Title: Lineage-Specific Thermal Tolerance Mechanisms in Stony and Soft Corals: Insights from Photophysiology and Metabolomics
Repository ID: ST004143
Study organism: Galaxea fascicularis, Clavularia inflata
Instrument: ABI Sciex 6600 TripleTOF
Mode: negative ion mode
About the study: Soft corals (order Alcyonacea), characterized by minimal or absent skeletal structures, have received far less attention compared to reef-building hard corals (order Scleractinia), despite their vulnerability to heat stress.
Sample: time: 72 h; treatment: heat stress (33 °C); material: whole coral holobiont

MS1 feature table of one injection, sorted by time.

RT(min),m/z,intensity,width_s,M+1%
6.03,176.093,6.3e5,15,-
6.03,196.904,5.7e5,8,-
6.04,116.929,8.6e6,11,-
6.04,272.883,5.5e5,7,-
6.04,192.912,5.2e5,8,-
6.05,74.025,1.2e6,42,-
6.05,273.010,6.0e5,3,-
6.06,101.024,8.8e6,3,-
6.06,87.009,5.4e6,4,-
6.06,82.041,4.7e6,24,-
6.06,163.025,1.1e6,4,-
6.07,91.030,7.8e6,5,-
6.07,87.020,5.1e6,40,-
6.07,82.030,2.9e6,20,-
6.07,118.051,5.9e5,3,-
6.07,85.008,5.7e5,7,-
6.07,164.039,5.1e5,3,-
6.08,75.009,6.1e6,15,-
6.08,282.096,2.8e6,3,-
6.08,156.103,1.1e6,3,-
6.08,172.098,9.3e5,3,-
6.12,91.030,6.6e6,10,-
6.12,199.022,5.1e6,4,-
6.12,283.029,2.0e6,46,-
6.12,363.028,8.3e5,3,-
6.12,303.008,7.2e5,3,-
6.12,100.986,6.5e5,5,-
6.13,204.971,4.2e6,5,-
6.13,352.945,2.3e6,10,-
6.13,281.026,1.6e6,3,-
6.13,474.941,1.0e6,3,-
6.13,270.943,1.0e6,5,-
6.13,162.960,8.7e5,3,-
6.13,381.009,7.0e5,9,-
6.14,728.881,1.9e6,8,-
6.14,642.913,1.7e6,8,-
6.14,540.913,1.2e6,3,-
6.14,117.020,1.2e6,7,-
6.14,662.910,1.1e6,9,-
6.14,392.938,7.8e5,3,-
6.15,368.977,9.9e6,9,-
6.15,622.917,3.4e6,8,-
6.15,141.023,3.1e6,7,-
6.15,830.880,2.4e6,7,-
6.15,744.912,1.8e6,8,-
6.15,447.035,1.7e6,11,-
6.15,675.899,1.4e6,9,-
6.15,748.877,1.2e6,7,-
6.15,801.859,1.1e6,3,-
6.15,635.003,1.0e6,11,-
6.15,141.005,8.4e5,7,-
6.15,600.969,8.1e5,7,-
6.15,717.006,8.0e5,9,-
6.16,712.935,5.8e6,5,-
6.16,638.948,4.6e6,8,-
6.16,810.883,3.7e6,7,-
6.16,908.918,3.2e6,7,-
6.16,610.936,2.8e6,6,39
6.16,769.882,2.8e6,5,-
6.16,716.900,2.6e6,7,-
6.16,916.848,2.4e6,7,-
6.16,736.896,2.4e6,7,-
6.16,478.975,1.9e6,7,-
6.16,957.850,1.8e6,6,-
6.16,822.865,1.7e6,7,-
6.16,652.439,1.7e6,6,61
6.16,1022.812,1.7e6,6,-
6.16,451.984,1.4e6,8,-
6.16,842.861,1.3e6,10,-
6.16,975.393,1.3e6,8,-
6.16,695.895,1.2e6,7,-
6.16,179.056,1.2e6,5,-
6.16,781.863,1.0e6,7,-
6.16,377.977,1.0e6,8,-
6.16,475.976,8.9e5,7,-
6.16,928.829,8.6e5,3,-
6.16,581.915,7.2e5,3,-
6.17,692.939,6.7e6,5,56
6.17,847.921,5.3e6,5,18
6.17,1056.893,4.5e6,5,34
6.17,671.934,4.5e6,5,-
6.17,1114.934,3.8e6,4,-
6.17,455.014,3.6e6,5,-
6.17,734.442,3.5e6,5,49
6.17,851.885,3.5e6,7,56
6.17,791.983,3.4e6,4,-
6.17,998.851,3.0e6,5,42
6.17,763.463,2.6e6,4,-
6.17,828.426,2.3e6,5,74
6.17,1162.858,2.1e6,7,-
6.17,396.972,2.1e6,8,-
6.17,836.442,1.7e6,6,-
6.17,1059.851,1.6e6,7,-
6.17,819.402,1.6e6,6,-
6.17,860.404,1.6e6,5,-
6.17,1133.835,1.6e6,5,-
6.17,840.407,1.6e6,5,87
6.17,619.020,1.5e6,5,-
6.17,898.449,1.5e6,3,-
6.17,1172.976,1.5e6,5,-
6.17,824.460,1.5e6,3,-
6.17,272.013,1.4e6,5,-
6.17,1063.815,1.4e6,6,-
6.17,1047.867,1.4e6,6,-
6.17,1154.926,1.3e6,5,-
6.17,587.476,1.3e6,5,-
6.17,714.953,1.2e6,5,-
6.17,1096.886,1.2e6,7,-
6.17,932.879,1.1e6,8,-
6.17,893.389,1.1e6,5,136
6.17,206.005,1.1e6,5,-
6.17,557.979,9.6e5,7,-
6.17,185.018,9.4e5,6,-
6.17,771.479,8.7e5,5,-
6.17,1018.848,8.7e5,6,-
6.18,733.940,9.5e6,4,18
6.18,860.995,8.9e6,5,22
6.18,1008.970,8.9e6,4,28
6.18,802.954,8.5e6,5,79
6.18,815.944,8.4e6,4,-
6.18,668.978,8.4e6,4,-
6.18,639.956,8.2e6,5,24
6.18,884.956,7.9e6,6,52
6.18,753.937,7.8e6,4,12
6.18,700.955,7.7e6,5,-
6.18,1032.932,7.5e6,4,31
6.18,709.979,7.3e6,4,-
6.18,827.923,7.0e6,4,24
6.18,880.906,6.8e6,4,15
6.18,856.945,6.2e6,4,-
6.18,741.956,6.1e6,4,-
6.18,909.926,6.0e6,4,28
6.18,892.887,6.0e6,5,25
6.18,688.974,5.9e6,4,-
6.18,794.938,5.8e6,4,48
6.18,659.953,5.8e6,5,19
6.18,715.039,5.7e6,4,18
6.18,966.959,5.7e6,5,27
6.18,782.958,5.4e6,4,-
6.18,839.905,5.4e6,5,25
6.18,127.997,5.1e6,7,-
6.18,373.011,5.0e6,6,-
6.18,888.922,4.8e6,5,-
6.18,985.009,4.7e6,4,24
6.18,750.981,4.7e6,4,-
6.18,647.973,4.7e6,5,54
6.18,933.888,4.6e6,5,31
6.18,1090.973,4.6e6,4,24
6.18,765.917,4.3e6,5,-
6.18,172.958,4.3e6,4,-
6.18,897.946,4.2e6,4,-
6.18,1015.890,4.0e6,5,-
6.18,291.007,3.9e6,6,-
6.18,606.971,3.9e6,5,-
6.18,586.975,3.9e6,5,-
6.18,921.908,3.8e6,5,25
6.18,681.460,3.7e6,5,98
6.18,1003.911,3.7e6,3,-
6.18,722.462,3.7e6,4,61
6.18,1080.853,3.6e6,5,-
6.18,642.982,3.5e6,5,28
6.18,729.977,3.5e6,4,47
6.18,1048.963,3.5e6,5,23
6.18,724.916,3.5e6,6,-
6.18,823.959,3.2e6,3,-
6.18,869.427,3.1e6,3,111
6.18,775.443,3.1e6,5,56
6.18,942.998,3.0e6,4,25
6.18,640.459,3.0e6,4,65
6.18,560.979,2.9e6,7,23
6.18,1027.871,2.9e6,4,-
6.18,1072.925,2.8e6,5,69
6.18,754.438,2.8e6,4,-
6.18,710.481,2.7e6,3,-
6.18,746.423,2.7e6,4,46
6.18,945.868,2.7e6,5,-
6.18,929.923,2.7e6,5,67
6.18,669.479,2.6e6,4,-
6.18,871.882,2.6e6,7,-
6.18,994.887,2.6e6,5,-
6.18,122.022,2.5e6,9,-
6.18,370.011,2.3e6,7,-
6.18,857.447,2.3e6,4,-
6.18,804.465,2.3e6,4,-
6.18,1035.888,2.3e6,3,-
6.18,787.424,2.2e6,5,118
6.18,1104.815,2.2e6,5,-
6.18,910.430,2.2e6,5,77
6.18,628.478,2.2e6,5,43
6.18,701.456,2.2e6,5,-
6.18,951.430,2.2e6,3,137
6.18,982.906,2.1e6,3,-
6.18,154.947,2.1e6,5,-
6.18,108.007,2.0e6,8,-
6.18,770.977,2.0e6,4,-
6.18,73.000,2.0e6,5,-
6.18,751.483,2.0e6,4,-
6.18,1044.913,1.9e6,6,-
6.18,742.458,1.9e6,4,-
6.18,354.016,1.9e6,7,-
6.18,689.475,1.8e6,4,-
6.18,1016.392,1.8e6,4,-
6.18,845.466,1.8e6,3,-
6.18,537.017,1.8e6,5,-
6.18,673.028,1.8e6,6,-
6.18,1004.413,1.8e6,3,-
6.18,848.423,1.8e6,5,55
6.18,565.969,1.7e6,5,-
6.18,877.442,1.7e6,3,-
6.18,922.410,1.7e6,5,56
6.18,713.437,1.7e6,6,-
6.18,545.973,1.7e6,5,-
6.18,917.944,1.6e6,3,-
6.18,783.460,1.6e6,5,-
6.18,901.406,1.6e6,5,-
6.18,1109.876,1.6e6,4,-
6.18,979.949,1.6e6,5,-
6.18,963.409,1.6e6,6,-
6.18,1085.913,1.6e6,4,-
6.18,331.000,1.5e6,7,-
6.18,599.457,1.5e6,7,97
6.18,1100.851,1.4e6,4,-
6.18,832.985,1.4e6,3,-
6.18,672.436,1.3e6,6,-
6.18,1076.889,1.3e6,3,-
6.18,806.987,1.3e6,5,-
6.18,288.008,1.3e6,7,-
6.18,958.945,1.3e6,3,-
6.18,82.112,1.2e6,5,-
6.18,1129.868,1.2e6,3,-
6.18,875.846,1.2e6,7,-
6.18,792.484,1.2e6,3,-
6.18,1130.965,1.1e6,3,-
6.18,607.472,1.1e6,5,-
6.18,1098.397,1.1e6,4,-
6.18,70.338,1.1e6,4,-
6.18,452.014,1.1e6,6,-
6.18,1051.834,1.1e6,7,-
6.18,1092.835,1.0e6,6,-
6.18,75.663,1.0e6,5,-
6.18,529.038,9.8e5,9,-
6.18,925.368,9.5e5,6,-
6.18,864.367,9.4e5,4,-
6.18,374.005,9.3e5,5,-
6.18,116.972,9.2e5,7,-
6.18,905.369,9.2e5,7,-
6.18,541.984,9.1e5,7,-
6.18,623.987,8.3e5,3,-
6.18,685.930,7.8e5,4,-
6.18,77.444,6.7e5,4,-
6.19,627.976,7.0e6,4,13
6.19,704.919,6.8e6,7,24
6.19,745.921,6.2e6,5,20
6.19,974.890,6.1e6,5,23
6.19,720.951,5.8e6,7,-
6.19,962.909,4.6e6,4,-
6.19,835.940,4.5e6,5,-
6.19,798.903,4.5e6,7,25
6.19,806.919,4.3e6,6,-
6.19,990.921,4.1e6,7,81
6.19,876.942,3.8e6,4,-
6.19,859.902,3.7e6,5,-
6.19,618.952,3.6e6,6,-
6.19,900.905,3.4e6,5,-
6.19,941.903,3.4e6,5,-
6.19,103.015,3.2e6,148,-
6.19,777.897,3.2e6,5,-
6.19,912.884,3.1e6,5,-
6.19,1138.895,3.0e6,5,-
6.19,1068.875,3.0e6,4,-
6.19,953.884,2.9e6,4,-
6.19,938.948,2.8e6,4,-
6.19,986.871,2.6e6,5,-
6.19,630.932,2.4e6,7,-
6.19,816.445,2.2e6,6,-
6.19,799.405,2.1e6,5,53
6.19,1006.867,2.1e6,4,-
6.19,904.868,2.0e6,6,-
6.19,889.425,2.0e6,3,-
6.19,924.864,2.0e6,6,-
6.19,1097.893,1.9e6,5,-
6.19,436.019,1.9e6,5,-
6.19,1023.906,1.8e6,4,-
6.19,1039.852,1.8e6,5,-
6.19,724.983,1.8e6,6,-
6.19,883.862,1.8e6,6,-
6.19,965.865,1.8e6,4,-
6.19,807.422,1.7e6,4,-
6.19,705.421,1.7e6,6,95
6.19,1121.854,1.7e6,5,-
6.19,209.004,1.7e6,7,-
6.19,881.407,1.7e6,5,62
6.19,577.950,1.6e6,7,-
6.19,1088.870,1.6e6,5,-
6.19,1057.394,1.6e6,3,97
6.19,913.386,1.6e6,6,-
6.19,934.390,1.6e6,6,92
6.19,1145.817,1.4e6,6,-
6.19,942.409,1.2e6,5,-
6.19,977.845,1.2e6,5,-
6.19,725.419,1.2e6,7,-
6.19,987.371,1.2e6,5,-
6.19,936.846,1.2e6,7,-
6.19,886.468,1.1e6,3,-
6.19,314.969,1.1e6,9,-
6.19,940.810,9.3e5,8,-
6.19,799.009,9.1e5,8,-
6.19,619.452,8.6e5,7,-
6.19,748.945,8.4e5,7,-
6.19,1064.909,8.2e5,3,-
6.19,717.402,7.4e5,7,-
6.20,651.938,4.8e6,6,-
6.20,757.901,3.7e6,5,47
6.20,818.900,3.3e6,6,-
6.20,663.917,2.6e6,7,-
6.20,826.915,2.4e6,7,-
6.20,863.866,2.2e6,6,-
6.20,660.455,1.7e6,5,62
6.20,557.953,1.7e6,7,-
6.20,970.925,1.6e6,5,87
6.20,1014.882,1.4e6,7,-
6.20,766.420,1.3e6,7,-
6.20,167.007,1.1e6,7,-
6.20,778.401,1.1e6,5,-
6.20,569.934,1.0e6,8,-
6.20,664.420,8.6e5,5,-
6.20,369.980,8.2e5,9,-
6.22,286.974,6.7e6,9,-
6.22,434.949,4.7e6,9,-
6.22,516.952,4.5e6,9,15
6.22,683.914,2.3e6,7,-
6.22,789.879,2.1e6,7,-
6.22,556.945,2.0e6,9,-
6.22,969.829,1.2e6,7,-
6.22,872.384,9.2e5,5,-
6.22,311.969,8.9e5,3,-
6.22,850.876,8.1e5,8,-
6.22,100.010,7.1e5,9,-
6.23,474.941,1.1e6,3,-
6.23,540.913,8.3e5,3,-
6.23,100.986,7.7e5,7,-
6.23,580.906,5.2e5,3,-
6.24,381.009,9.7e5,5,-
6.24,162.960,8.7e5,5,-
6.25,367.112,9.0e5,3,-
6.27,236.114,2.4e6,4,-
6.27,310.151,1.0e6,4,-
6.27,159.043,5.9e5,130,-
6.28,115.040,9.2e5,16,-
6.28,163.044,5.1e5,3,-
6.31,103.004,9.5e5,12,-
6.33,122.036,1.9e6,36,-
6.33,242.080,7.2e5,4,-
6.35,104.035,1.1e6,18,-
6.37,172.062,2.7e6,5,-
6.37,168.028,2.5e6,5,-
6.37,128.035,1.8e6,7,-
6.37,250.031,1.6e6,5,-
6.37,102.056,1.3e6,5,-
6.37,267.072,9.7e5,3,-
6.37,332.034,5.5e5,5,-
6.37,684.009,5.2e5,5,-
6.38,117.021,1.4e6,123,-
6.38,414.037,5.9e5,5,-
6.39,116.929,8.7e6,11,-
6.39,91.030,7.2e6,30,-
6.39,112.015,3.2e6,8,-
6.41,280.104,1.0e6,3,-
6.42,214.049,4.4e6,3,-
6.42,82.030,2.9e6,9,-
6.42,195.051,8.4e5,25,-
6.42,101.024,7.8e5,30,-
6.42,175.025,6.4e5,30,-
6.44,177.041,3.9e6,23,8
6.44,87.009,2.1e6,13,-
6.44,278.982,1.4e6,7,-
6.44,144.067,7.9e5,25,-
6.44,159.031,7.7e5,35,-
6.44,99.009,7.7e5,14,-
6.44,85.029,5.3e5,27,-
6.44,170.047,5.2e5,125,-
6.44,125.025,5.0e5,6,-
6.45,193.036,1.7e6,17,-
6.45,182.047,5.9e5,35,-
6.46,161.046,3.8e6,7,9
6.46,90.010,2.1e6,3,-
6.46,222.062,7.7e5,7,-
6.46,132.057,5.3e5,113,-
6.47,134.000,1.2e6,112,-
6.47,128.968,1.1e6,114,-
6.47,165.041,6.7e5,26,-
6.47,129.019,6.2e5,27,-
6.48,239.077,9.0e6,6,8
6.48,359.119,5.1e5,4,-
6.49,553.000,1.0e6,25,30
6.49,470.996,5.6e5,23,-
6.50,141.017,9.7e6,9,-
6.50,112.015,3.1e6,5,-
6.50,106.005,6.9e5,96,-
6.50,171.068,5.8e5,134,-
